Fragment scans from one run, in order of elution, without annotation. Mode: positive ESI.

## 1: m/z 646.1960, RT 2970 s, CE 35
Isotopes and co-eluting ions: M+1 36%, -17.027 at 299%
mz <- c(205.1281, 230.9962, 248.9856, 261.0126, 303.0010, 371.2394, 379.0209, 389.1852, 398.2438, 406.4155, 407.1116, 422.9436, 424.8843, 426.2043, 435.0864, 452.2930, 452.9623, 516.2527, 517.0814, 530.3930, 558.3903, 565.1330, 592.3553, 610.4875, 611.1237, 627.3515, 628.4135, 629.1196)
h <- c(44, 15, 14, 5, 3, 3, 2, 18, 11, 10, 24, 3, 100, 3, 3, 2, 4, 2, 3, 2, 2, 2, 3, 3, 2, 39, 45, 9)

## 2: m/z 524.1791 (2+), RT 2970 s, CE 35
mz <- c(179.0533, 308.0935, 377.3706, 386.1757, 395.4736, 399.6401, 408.1796, 413.2787, 422.2556, 441.8741, 450.9016, 451.8863, 459.8420, 486.9100, 515.4395, 593.2476, 594.3412, 611.3063, 722.2894, 740.3206, 741.3061, 742.2978, 748.2126)
h <- c(5, 13, 2, 2, 5, 3, 5, 3, 3, 10, 100, 4, 95, 30, 26, 7, 2, 2, 3, 12, 5, 3, 3)

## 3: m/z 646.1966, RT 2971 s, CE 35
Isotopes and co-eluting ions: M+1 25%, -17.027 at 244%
mz <- c(187.1640, 205.1572, 230.2367, 231.0025, 243.0104, 249.0132, 261.0106, 267.1097, 303.2249, 369.2584, 371.0826, 389.1088, 398.2518, 406.3762, 407.0494, 424.3224, 424.9674, 435.0374, 452.8650, 470.8715, 517.1100, 581.0355, 592.4301, 601.2144, 610.5823, 627.4116, 628.4750, 629.1669)
h <- c(3, 44, 2, 6, 3, 20, 4, 3, 4, 2, 3, 22, 14, 10, 36, 24, 100, 3, 6, 3, 3, 3, 4, 3, 4, 58, 42, 4)

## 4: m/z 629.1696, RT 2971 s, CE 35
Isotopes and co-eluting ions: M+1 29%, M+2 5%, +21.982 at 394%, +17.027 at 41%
mz <- c(257.2169, 291.1929, 292.2325, 301.2212, 363.1640, 404.2030, 406.3727, 412.2114, 428.6854, 437.3492, 438.0994, 441.3536, 468.7473, 483.3545, 500.4429, 506.5743, 511.7285, 535.0396, 555.1849, 576.0243, 585.5076, 586.3482, 594.4891, 598.1020, 611.4163, 612.3308, 613.1624, 621.9950)
h <- c(12, 52, 34, 11, 21, 10, 10, 11, 21, 10, 19, 27, 11, 18, 20, 14, 13, 13, 24, 11, 19, 10, 20, 18, 100, 42, 16, 14)

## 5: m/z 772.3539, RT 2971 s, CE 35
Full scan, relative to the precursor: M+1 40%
mz <- c(271.3186, 353.3942, 357.2507, 413.0414, 430.4851, 459.3479, 466.2865, 485.4297, 486.1542, 524.3393, 540.7466, 573.5147, 593.4609, 607.3340, 611.5513, 625.1380, 629.3096, 643.4946, 647.2264, 666.5402, 710.8409, 712.1338, 725.5771, 728.6469, 754.0803, 754.6871, 758.5677, 760.6429)
h <- c(49, 11, 30, 22, 17, 46, 14, 19, 18, 62, 18, 14, 65, 29, 26, 13, 18, 36, 93, 20, 16, 19, 24, 24, 100, 46, 29, 62)

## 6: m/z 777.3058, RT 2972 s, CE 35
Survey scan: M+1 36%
mz <- c(277.1633, 356.1219, 383.1740, 384.3361, 385.3900, 397.2476, 398.2997, 411.2125, 413.3764, 414.3970, 427.1234, 428.2280, 429.3002, 549.3724, 565.3333, 566.4698, 579.6904, 580.3581, 581.3608, 582.3981, 593.4547, 653.2158, 729.4589, 730.5515, 741.4011, 758.4517, 759.4321, 760.5555)
h <- c(2, 8, 4, 27, 3, 98, 7, 2, 9, 3, 7, 100, 18, 3, 14, 8, 18, 75, 94, 5, 11, 4, 67, 6, 7, 3, 20, 3)

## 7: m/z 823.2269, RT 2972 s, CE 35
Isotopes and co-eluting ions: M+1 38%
mz <- c(271.0886, 272.0616, 273.1964, 433.1601, 434.2184, 519.2330, 520.1887, 521.1355, 575.1910, 576.2619, 806.2773)
h <- c(52, 42, 3, 5, 6, 57, 100, 11, 2, 8, 3)

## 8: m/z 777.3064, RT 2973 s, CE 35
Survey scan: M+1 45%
mz <- c(277.2205, 356.1599, 369.2509, 379.1965, 383.3470, 384.2148, 385.3997, 397.2768, 398.3274, 411.2791, 413.3268, 428.1992, 429.3732, 551.2631, 565.3992, 566.2401, 579.3163, 580.3262, 581.3160, 582.4179, 593.4822, 729.4459, 730.5247, 733.1035, 741.3758, 759.4213)
h <- c(3, 14, 4, 2, 5, 21, 3, 100, 8, 7, 9, 98, 13, 3, 14, 5, 9, 71, 72, 6, 11, 44, 8, 4, 6, 17)

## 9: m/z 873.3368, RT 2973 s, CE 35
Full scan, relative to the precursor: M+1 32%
mz <- c(259.2722, 293.2664, 436.4705, 437.4513, 453.3772, 548.2881, 564.6701, 565.8618, 566.4628, 582.4609, 597.4179, 600.1187, 614.6187, 615.3378, 651.2891, 708.3672, 725.3859, 726.4825, 743.3009, 744.3082, 797.6871, 811.1938, 828.5786, 829.4101, 837.1538, 841.6428, 854.5106, 855.4057)
h <- c(5, 10, 3, 4, 3, 5, 5, 12, 100, 5, 28, 3, 4, 16, 3, 6, 9, 42, 22, 38, 4, 9, 7, 3, 3, 3, 15, 28)

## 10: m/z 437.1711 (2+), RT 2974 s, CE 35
mz <- c(145.0046, 162.0036, 178.9745, 274.0913, 283.8707, 299.5150, 308.0956, 309.1566, 363.8014, 372.5451, 373.2556, 390.7985, 399.5028, 405.8850, 419.2560, 428.3253, 453.1711, 548.3638, 566.3073, 567.3831, 582.2324, 583.2067, 600.1954)
h <- c(7, 2, 8, 5, 3, 3, 15, 2, 41, 26, 5, 5, 8, 5, 3, 100, 4, 3, 22, 6, 13, 2, 3)

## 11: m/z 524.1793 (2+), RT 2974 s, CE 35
mz <- c(178.9827, 308.1263, 309.1747, 386.4589, 395.8703, 408.4014, 422.5214, 433.1516, 441.9932, 442.7955, 451.0454, 451.8144, 459.9698, 460.7351, 487.0753, 487.7812, 515.5663, 516.3555, 593.2986, 594.3307, 740.2770, 741.2745, 742.4492)
h <- c(3, 11, 2, 2, 3, 7, 4, 2, 7, 3, 86, 15, 100, 20, 21, 6, 30, 5, 3, 3, 9, 6, 3)

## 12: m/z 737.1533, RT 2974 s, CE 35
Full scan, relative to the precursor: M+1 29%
mz <- c(271.0860, 433.1429, 489.2122, 519.1186, 605.1714, 651.1489)
h <- c(100, 3, 5, 45, 9, 9)

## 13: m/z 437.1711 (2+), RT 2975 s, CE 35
mz <- c(145.0668, 162.0635, 178.9921, 274.1368, 299.7634, 308.0974, 309.1834, 321.0056, 363.8147, 372.1714, 372.8157, 390.8943, 399.5501, 405.6584, 406.3069, 419.2761, 428.3275, 453.2662, 548.3389, 566.3287, 567.4100, 582.3465, 583.4183, 600.2234)
h <- c(7, 3, 7, 4, 3, 17, 3, 2, 45, 4, 28, 5, 9, 3, 2, 5, 100, 4, 2, 25, 5, 12, 3, 5)

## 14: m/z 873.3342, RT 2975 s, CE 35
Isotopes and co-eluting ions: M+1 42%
mz <- c(293.2210, 419.4481, 437.2338, 453.2641, 548.5079, 566.3370, 597.4216, 600.4190, 615.3977, 700.6333, 708.6158, 724.4141, 725.3372, 726.4061, 742.4584, 743.3275, 744.4280, 797.5547, 810.4136, 811.5242, 828.3480, 837.3788, 854.4089, 855.5163)
h <- c(9, 4, 5, 2, 3, 100, 20, 3, 6, 2, 5, 3, 9, 24, 6, 15, 28, 3, 2, 4, 3, 3, 10, 27)

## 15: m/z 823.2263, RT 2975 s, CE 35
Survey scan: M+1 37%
mz <- c(271.1487, 272.0782, 273.0561, 433.3001, 434.2407, 476.1975, 519.1959, 520.1696, 521.1939, 558.3128, 575.3665, 576.2671, 577.3349, 738.3870, 806.3052, 807.3578)
h <- c(68, 36, 5, 5, 7, 3, 63, 100, 18, 3, 4, 10, 3, 3, 4, 2)

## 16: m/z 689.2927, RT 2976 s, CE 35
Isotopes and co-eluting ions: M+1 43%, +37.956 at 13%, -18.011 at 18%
mz <- c(247.0521, 250.1563, 265.1492, 268.8720, 271.1700, 279.0014, 282.3174, 283.0553, 285.3537, 297.2056, 309.1068, 327.1061, 419.3835, 467.2161, 495.4078, 513.1666, 525.8470, 527.3400, 573.3265, 585.4533, 603.1545, 634.1441, 641.3885, 645.2502, 655.8178, 661.1415, 667.0768, 671.2665)
h <- c(5, 10, 45, 4, 7, 7, 7, 4, 6, 100, 4, 43, 5, 11, 12, 9, 4, 7, 4, 4, 7, 9, 6, 21, 13, 7, 4, 13)

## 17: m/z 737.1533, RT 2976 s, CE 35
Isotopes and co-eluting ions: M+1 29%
mz <- c(271.1085, 433.1773, 475.1608, 489.2346, 519.1617, 605.2576, 651.1811)
h <- c(100, 3, 2, 4, 40, 18, 8)

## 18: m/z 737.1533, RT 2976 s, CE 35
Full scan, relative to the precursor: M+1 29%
mz <- c(271.0673, 272.1003, 433.1641, 475.1545, 489.2097, 519.1686, 520.2922, 605.1787, 606.2396, 651.1843, 652.2666, 693.1288)
h <- c(100, 13, 3, 2, 4, 43, 9, 19, 4, 8, 3, 2)

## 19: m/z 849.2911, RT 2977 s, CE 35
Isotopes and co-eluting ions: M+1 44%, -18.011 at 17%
mz <- c(336.9335, 409.3607, 468.2384, 488.3024, 511.5752, 525.0117, 527.2754, 534.4127, 540.7223, 542.4356, 547.1880, 551.3607, 562.2608, 667.1745, 676.3921, 716.8714, 719.7032, 721.6759, 785.2712, 787.3225, 789.1531, 805.3016, 808.0294, 813.2515, 830.3933, 831.0209, 831.8177, 834.6295)
h <- c(15, 18, 30, 24, 19, 12, 15, 20, 12, 32, 16, 18, 19, 23, 24, 25, 28, 26, 11, 12, 37, 77, 12, 34, 100, 42, 35, 13)

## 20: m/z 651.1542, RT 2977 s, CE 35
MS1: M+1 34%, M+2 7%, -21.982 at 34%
mz <- c(271.0731, 272.0940, 273.1655, 403.2257, 404.2789, 433.0866, 434.1565, 476.2627, 519.1797, 520.1393, 521.2382, 566.1367, 634.2911)
h <- c(98, 94, 12, 2, 4, 2, 6, 6, 22, 100, 22, 10, 2)

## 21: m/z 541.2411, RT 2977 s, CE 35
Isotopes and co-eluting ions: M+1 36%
mz <- c(179.0560, 308.1904, 309.1819, 376.2755, 379.2056, 412.2574, 449.8582, 450.8289, 455.2834, 458.3880, 460.3504, 467.2261, 467.9830, 476.4127, 477.3368, 481.1286, 487.2487, 493.3250, 495.4099, 497.2627, 503.6697, 505.0673, 515.7165, 516.5820, 519.0321, 523.0461, 524.9384, 531.9310)
h <- c(6, 21, 8, 8, 8, 7, 12, 9, 11, 19, 13, 83, 25, 100, 8, 7, 7, 13, 7, 15, 15, 11, 17, 9, 12, 80, 46, 93)

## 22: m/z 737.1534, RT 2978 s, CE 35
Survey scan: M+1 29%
mz <- c(271.0851, 272.1017, 433.1803, 489.2167, 519.1775, 520.1860, 605.1840, 606.2034, 651.1790)
h <- c(100, 13, 3, 3, 39, 7, 28, 5, 7)

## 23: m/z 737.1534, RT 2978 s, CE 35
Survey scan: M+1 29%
mz <- c(271.1566, 272.1119, 273.1037, 433.2322, 434.1761, 476.1454, 489.2657, 490.2892, 519.1928, 520.1922, 521.3016, 605.3987, 606.1822, 607.2114, 651.3926, 652.1716, 653.3345, 694.1315, 720.2192)
h <- c(100, 82, 6, 2, 4, 2, 2, 4, 20, 52, 7, 14, 40, 5, 3, 13, 2, 3, 4)

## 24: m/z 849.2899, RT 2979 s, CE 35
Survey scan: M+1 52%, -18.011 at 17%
mz <- c(301.1411, 339.1999, 341.0966, 435.0022, 518.8608, 532.8874, 537.3220, 538.4977, 555.8312, 593.5944, 646.3144, 647.4430, 670.4375, 674.9404, 687.5434, 696.7981, 702.3999, 716.1961, 719.1227, 719.7455, 727.7749, 769.1334, 772.2584, 786.1349, 804.4758, 805.2805, 830.2383, 831.4189)
h <- c(20, 26, 19, 26, 20, 33, 36, 25, 36, 23, 30, 40, 27, 22, 28, 26, 29, 95, 41, 33, 21, 54, 95, 43, 21, 71, 100, 85)

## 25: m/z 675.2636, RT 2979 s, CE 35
mz <- c(234.0444, 252.8955, 271.1452, 295.1599, 297.2173, 350.0086, 354.3333, 367.3920, 426.9718, 428.3137, 481.4087, 482.6844, 513.3210, 521.0174, 547.5472, 551.1021, 582.5656, 587.3587, 587.9616, 589.1920, 604.5762, 613.3115, 619.0463, 630.5988, 631.4186, 656.7763, 657.6204, 660.1063)
h <- c(11, 7, 42, 14, 13, 9, 11, 6, 12, 7, 26, 11, 24, 22, 15, 6, 10, 7, 9, 7, 10, 8, 7, 21, 14, 100, 20, 12)

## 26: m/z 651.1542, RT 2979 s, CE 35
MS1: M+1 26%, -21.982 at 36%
mz <- c(271.0907, 272.1008, 273.1869, 404.2691, 433.1984, 434.1929, 455.1340, 476.2581, 502.1803, 519.1857, 520.2088, 521.1616, 566.1321, 567.2166, 634.2048)
h <- c(94, 99, 10, 3, 3, 5, 4, 6, 2, 21, 100, 15, 10, 2, 2)

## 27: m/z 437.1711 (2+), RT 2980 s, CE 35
mz <- c(144.9949, 161.9144, 179.1037, 274.1436, 283.7217, 290.2697, 308.2002, 312.3230, 320.3066, 354.5447, 362.8782, 363.7265, 371.9004, 372.7620, 375.9626, 390.6708, 398.9472, 399.7599, 405.6927, 419.3224, 427.4792, 428.2464, 453.3389, 564.3089, 565.5367, 566.3596, 582.2183, 600.2563)
h <- c(10, 5, 14, 5, 3, 4, 34, 3, 3, 5, 15, 49, 26, 31, 4, 8, 17, 7, 6, 9, 46, 100, 5, 6, 3, 41, 18, 6)

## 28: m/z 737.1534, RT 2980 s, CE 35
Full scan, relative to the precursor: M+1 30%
mz <- c(271.0782, 272.0861, 273.1426, 433.2318, 434.1419, 476.1915, 490.2248, 519.2916, 520.2025, 521.2466, 605.3400, 606.2444, 607.3250, 651.2631, 652.1727, 694.2498, 720.1817)
h <- c(100, 84, 6, 3, 4, 3, 4, 22, 48, 5, 13, 54, 5, 2, 15, 3, 3)

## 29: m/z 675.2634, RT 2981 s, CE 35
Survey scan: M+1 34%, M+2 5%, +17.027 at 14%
mz <- c(271.3038, 279.2621, 310.9899, 349.2994, 355.3512, 363.4502, 378.1394, 379.2266, 409.0293, 427.2488, 439.3196, 455.3171, 481.3033, 491.2908, 513.4098, 521.5253, 542.9949, 545.4387, 555.1202, 589.3087, 597.4368, 631.1507, 643.0342, 645.4242, 656.4459, 657.5247, 658.4351, 659.9402)
h <- c(19, 17, 13, 21, 16, 37, 18, 20, 47, 19, 26, 14, 60, 31, 12, 14, 19, 15, 13, 28, 55, 30, 31, 15, 100, 55, 14, 51)

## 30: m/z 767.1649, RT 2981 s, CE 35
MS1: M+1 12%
mz <- c(229.1304, 258.1510, 286.0939, 301.1461, 343.2307, 463.0941, 505.1731, 519.2437, 549.1873, 681.1424, 723.1505, 748.3627, 749.2521)
h <- c(3, 5, 4, 100, 3, 8, 3, 7, 56, 21, 4, 4, 7)

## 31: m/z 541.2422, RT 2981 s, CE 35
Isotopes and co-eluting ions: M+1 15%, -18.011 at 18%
mz <- c(308.1720, 309.1539, 383.3427, 387.2257, 411.8901, 424.8021, 442.5068, 451.0718, 458.4544, 460.6913, 467.1317, 467.9017, 476.2313, 477.0412, 479.2847, 487.1702, 493.3351, 497.2286, 503.4138, 504.8911, 513.9593, 515.8866, 522.6531, 523.4316, 524.6500, 525.4633, 531.7862, 532.4579)
h <- c(30, 12, 8, 9, 14, 11, 8, 8, 38, 10, 97, 45, 85, 14, 8, 7, 17, 10, 30, 11, 12, 40, 42, 59, 20, 19, 100, 16)

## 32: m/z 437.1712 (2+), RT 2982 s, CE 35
mz <- c(145.0599, 161.9306, 178.9911, 274.1440, 290.9837, 299.5268, 308.0983, 321.1223, 354.8302, 362.8745, 363.7599, 371.8584, 372.8044, 390.6924, 398.9230, 399.8057, 405.8878, 419.1538, 427.3845, 428.2162, 428.8453, 453.2439, 548.1025, 564.2816, 565.4808, 566.3178, 582.3741, 600.3205)
h <- c(8, 5, 15, 6, 3, 3, 33, 3, 4, 16, 53, 20, 32, 4, 16, 10, 6, 7, 37, 100, 3, 4, 5, 6, 4, 41, 14, 5)

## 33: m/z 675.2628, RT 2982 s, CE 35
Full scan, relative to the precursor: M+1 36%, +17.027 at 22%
mz <- c(240.1748, 242.3026, 271.3056, 272.0924, 303.9000, 314.2703, 347.2574, 356.2504, 413.3791, 428.4958, 474.4075, 481.2609, 497.7841, 514.1192, 543.4067, 547.3908, 564.4370, 585.6420, 586.3842, 600.6281, 611.6530, 616.6104, 627.2923, 640.4774, 644.3478, 658.5635, 659.4126, 667.9767)
h <- c(10, 24, 33, 8, 7, 9, 8, 8, 14, 7, 9, 18, 11, 7, 23, 9, 9, 11, 12, 9, 21, 12, 25, 34, 19, 100, 18, 8)

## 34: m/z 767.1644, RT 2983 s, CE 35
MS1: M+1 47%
mz <- c(229.1605, 257.2471, 258.1274, 286.2086, 301.0867, 343.1661, 463.1991, 505.2269, 519.1544, 549.1956, 680.6385, 681.2419, 723.4366, 748.4264, 749.3083)
h <- c(3, 3, 5, 3, 100, 2, 7, 4, 6, 62, 2, 20, 5, 3, 6)

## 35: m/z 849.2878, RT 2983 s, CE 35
mz <- c(303.0875, 323.2971, 363.2408, 387.1806, 483.6602, 493.1758, 501.2526, 511.1822, 512.4267, 525.3906, 553.0103, 583.8434, 612.3345, 652.2626, 668.2359, 703.6567, 715.6077, 726.0739, 758.0241, 768.2911, 773.5529, 774.5001, 777.0675, 787.9002, 790.2394, 806.4025, 831.4664, 832.6663)
h <- c(28, 59, 20, 19, 22, 25, 16, 19, 22, 40, 23, 28, 33, 48, 16, 16, 35, 30, 18, 17, 41, 36, 30, 18, 57, 24, 100, 68)

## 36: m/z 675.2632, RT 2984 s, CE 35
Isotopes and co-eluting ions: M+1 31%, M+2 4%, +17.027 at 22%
mz <- c(204.9246, 241.2585, 272.0850, 288.9934, 298.0896, 372.2540, 383.3876, 429.3842, 455.2526, 481.5881, 494.3087, 514.4469, 521.7162, 522.4875, 529.4262, 551.0485, 555.3441, 556.5737, 602.1053, 612.1482, 614.2480, 631.3110, 632.5198, 640.3849, 648.2675, 658.2371, 658.8714, 659.7480)
h <- c(12, 14, 17, 16, 15, 21, 20, 17, 34, 30, 36, 45, 25, 15, 19, 12, 22, 59, 12, 31, 31, 21, 28, 23, 14, 100, 30, 12)

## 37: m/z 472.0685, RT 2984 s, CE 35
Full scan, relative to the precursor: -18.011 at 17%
mz <- c(335.2095, 407.2816, 454.0555)
h <- c(4, 4, 100)

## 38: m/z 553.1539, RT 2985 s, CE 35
mz <- c(203.0202, 305.1655, 308.1096, 399.7883, 423.4518, 428.1304, 436.0938, 437.2715, 441.4825, 450.4941, 470.4264, 473.3270, 477.3723, 478.9443, 479.7865, 487.9415, 488.7817, 491.0872, 499.1434, 506.0933, 507.0742, 514.9445, 515.8851, 517.1709, 534.4819, 535.2853, 543.5255, 544.3238)
h <- c(5, 100, 5, 3, 8, 5, 4, 4, 7, 20, 4, 12, 3, 42, 32, 95, 39, 13, 4, 3, 4, 16, 23, 65, 11, 27, 14, 7)

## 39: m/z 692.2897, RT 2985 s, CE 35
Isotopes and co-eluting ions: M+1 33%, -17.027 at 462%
mz <- c(256.0002, 264.9431, 335.1640, 341.1552, 351.2239, 352.3986, 355.2605, 370.2549, 387.2982, 388.2362, 412.0351, 455.3649, 483.9933, 514.4031, 516.6885, 524.9899, 545.4289, 554.0585, 555.6696, 562.1312, 585.8271, 616.5698, 628.3996, 648.8616, 656.3210, 673.3738, 674.4706, 676.8893)
h <- c(25, 37, 41, 43, 42, 58, 37, 62, 29, 49, 50, 27, 49, 89, 28, 24, 27, 95, 26, 41, 32, 31, 53, 38, 80, 84, 58, 100)

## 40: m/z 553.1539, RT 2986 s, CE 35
mz <- c(203.0841, 305.2147, 308.2385, 366.3993, 414.3998, 424.3262, 441.4871, 442.2219, 450.3817, 451.2954, 470.7006, 473.0239, 478.1721, 478.7723, 487.9785, 488.8026, 489.4883, 490.9732, 492.3028, 499.2293, 509.0991, 514.9185, 515.9138, 517.1030, 534.2727, 535.0912, 543.5154, 544.4407)
h <- c(6, 100, 6, 3, 4, 3, 4, 6, 16, 4, 3, 14, 3, 16, 87, 42, 6, 15, 4, 5, 4, 15, 15, 89, 10, 31, 20, 10)

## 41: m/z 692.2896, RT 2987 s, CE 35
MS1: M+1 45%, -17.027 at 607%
mz <- c(266.0324, 297.2803, 327.9443, 329.2397, 364.2195, 380.2520, 408.3069, 425.9588, 469.3387, 511.2338, 514.3647, 516.1937, 530.1942, 545.0945, 546.4958, 554.4563, 561.4363, 565.5117, 605.2206, 616.5419, 648.2193, 656.4668, 657.4296, 659.1519, 662.0586, 663.0300, 674.3832, 675.3918)
h <- c(28, 25, 20, 23, 24, 50, 39, 26, 28, 33, 100, 25, 74, 48, 21, 31, 23, 33, 24, 21, 35, 23, 21, 49, 59, 38, 98, 23)

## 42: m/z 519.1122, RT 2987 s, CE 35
mz <- c(271.0895, 433.1117, 475.2683, 501.2637)
h <- c(100, 24, 4, 3)

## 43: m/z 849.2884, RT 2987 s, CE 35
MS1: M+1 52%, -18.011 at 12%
mz <- c(297.2509, 370.1218, 411.2643, 471.2418, 487.5349, 489.4001, 512.4573, 517.8300, 519.4724, 582.3063, 673.4513, 688.2922, 702.7617, 704.6644, 714.6230, 732.9877, 744.2347, 765.6187, 772.3037, 773.2618, 775.0839, 777.8641, 783.8126, 805.5012, 806.5450, 817.4421, 831.3200, 832.4995)
h <- c(23, 26, 44, 31, 41, 45, 32, 19, 32, 19, 67, 42, 22, 27, 28, 40, 40, 24, 50, 40, 83, 24, 58, 35, 61, 26, 39, 100)

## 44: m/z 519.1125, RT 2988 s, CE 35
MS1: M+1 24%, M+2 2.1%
mz <- c(271.0984, 433.1494, 475.2339, 501.3416)
h <- c(100, 24, 4, 2)

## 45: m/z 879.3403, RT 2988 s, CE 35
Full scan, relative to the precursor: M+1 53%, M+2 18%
mz <- c(293.3351, 456.2163, 524.4794, 568.1383, 575.0961, 598.3005, 616.3475, 630.4229, 646.3342, 658.4648, 681.3782, 693.8938, 699.4811, 703.2394, 716.7723, 758.7752, 781.4124, 793.7501, 805.5557, 817.6683, 822.9583, 835.7847, 844.3767, 847.0869, 860.5833, 861.4539, 862.9061, 866.5053)
h <- c(19, 21, 48, 20, 25, 21, 16, 25, 17, 22, 25, 26, 22, 29, 31, 16, 20, 22, 18, 18, 23, 47, 16, 92, 100, 39, 25, 66)

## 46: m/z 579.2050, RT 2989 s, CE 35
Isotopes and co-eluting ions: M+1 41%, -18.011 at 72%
mz <- c(219.0984, 323.1884, 325.1826, 339.2320, 353.1173, 371.0879, 417.2872, 515.3009, 520.5370, 532.5967, 533.2111, 534.3871, 535.6863, 560.5339, 561.3804, 566.5482, 569.3227)
h <- c(7, 3, 6, 61, 41, 100, 7, 6, 5, 5, 36, 3, 3, 5, 6, 3, 2)

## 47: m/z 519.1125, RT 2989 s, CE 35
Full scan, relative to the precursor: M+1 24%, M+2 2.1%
mz <- c(271.0939, 272.0662, 433.1329, 434.2286, 475.1782, 501.1801)
h <- c(100, 31, 22, 10, 4, 3)

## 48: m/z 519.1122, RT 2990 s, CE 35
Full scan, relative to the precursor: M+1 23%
mz <- c(271.1322, 272.0880, 433.1094, 434.1568, 475.2297, 501.2240, 502.1428)
h <- c(100, 36, 20, 11, 5, 2, 2)

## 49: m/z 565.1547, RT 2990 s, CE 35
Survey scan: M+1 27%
mz <- c(271.0873, 317.1833, 403.3240, 433.1752, 547.3309)
h <- c(100, 5, 3, 41, 2)

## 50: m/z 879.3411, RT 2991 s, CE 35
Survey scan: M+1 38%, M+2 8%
mz <- c(363.3430, 411.0659, 467.2881, 500.4744, 540.6470, 546.4534, 555.3943, 602.1354, 613.0489, 628.5184, 631.4592, 633.4187, 661.8181, 685.3293, 696.2573, 717.4627, 749.0069, 765.3616, 769.0588, 780.3737, 790.6917, 804.4763, 835.5260, 842.7665, 853.0591, 857.5789, 860.5705, 861.3690)
h <- c(12, 20, 11, 27, 40, 13, 17, 17, 26, 15, 18, 14, 26, 17, 12, 34, 12, 14, 29, 61, 22, 14, 68, 100, 66, 41, 60, 55)

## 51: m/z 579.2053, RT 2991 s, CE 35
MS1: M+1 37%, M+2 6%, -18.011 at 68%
mz <- c(200.9609, 325.1322, 339.1957, 353.1912, 371.0472, 403.3892, 417.1971, 515.3002, 520.5349, 531.8632, 533.0573, 546.7023, 560.5723, 561.3642)
h <- c(3, 3, 62, 48, 100, 2, 4, 2, 2, 2, 37, 2, 5, 8)

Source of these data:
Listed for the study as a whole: Petroselinum crispum, blank sample
Instrument: LTQ-FT (Thermo Fisher Scientific)
This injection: cultivar: Paramount; treatment: cultivation shelf grown; organism: Petroselinum crispum; tissue: root
Study: LC-MS analysis of parsley
